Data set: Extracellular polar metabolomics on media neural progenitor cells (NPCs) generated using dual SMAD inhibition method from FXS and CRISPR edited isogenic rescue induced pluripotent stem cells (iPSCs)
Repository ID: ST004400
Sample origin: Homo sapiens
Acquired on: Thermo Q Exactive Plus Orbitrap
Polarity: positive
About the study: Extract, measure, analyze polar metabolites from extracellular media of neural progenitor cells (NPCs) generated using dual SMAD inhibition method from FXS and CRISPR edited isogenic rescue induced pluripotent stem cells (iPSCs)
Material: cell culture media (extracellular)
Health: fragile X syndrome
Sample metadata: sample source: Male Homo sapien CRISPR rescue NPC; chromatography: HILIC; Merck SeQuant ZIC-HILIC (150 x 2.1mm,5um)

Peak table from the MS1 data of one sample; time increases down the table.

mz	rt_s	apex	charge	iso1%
200.058	417	1.1e5	-	-
83.050	417	8.5e4	-	-
342.216	417	7.6e4	-	-
103.087	417	6.6e4	-	-
155.081	419	2.5e5	-	-
140.082	419	2.1e5	-	-
105.122	419	1.5e5	-	-
146.154	419	1.4e5	-	-
175.086	419	9.1e4	-	-
106.099	419	8.8e4	-	-
153.102	420	4.1e5	-	-
142.097	420	2.7e5	-	-
182.129	420	2.6e5	-	-
125.090	420	2.5e5	-	-
210.196	420	2.4e5	-	-
122.076	420	1.8e5	-	-
191.081	420	1.6e5	-	-
147.149	420	1.2e5	-	-
344.227	420	1.2e5	-	-
163.098	420	9.5e4	-	-
128.082	420	8.9e4	-	-
178.097	420	8.0e4	-	-
209.128	420	5.7e4	-	-
132.149	422	1.7e5	-	-
160.181	422	1.1e5	-	-
158.165	422	9.3e4	-	-
82.014	422	8.5e4	-	-
170.064	422	7.2e4	-	-
196.144	422	6.1e4	-	-
125.038	423	1.5e5	-	-
123.078	423	1.3e5	-	-
248.233	423	1.1e5	-	-
223.107	423	1.1e5	-	-
452.880	423	1.0e5	-	-
146.129	423	9.0e4	-	-
310.114	423	7.1e4	-	-
383.216	423	6.4e4	-	-
120.102	424	1.9e5	-	-
269.100	424	9.8e4	-	-
213.159	424	9.3e4	-	-
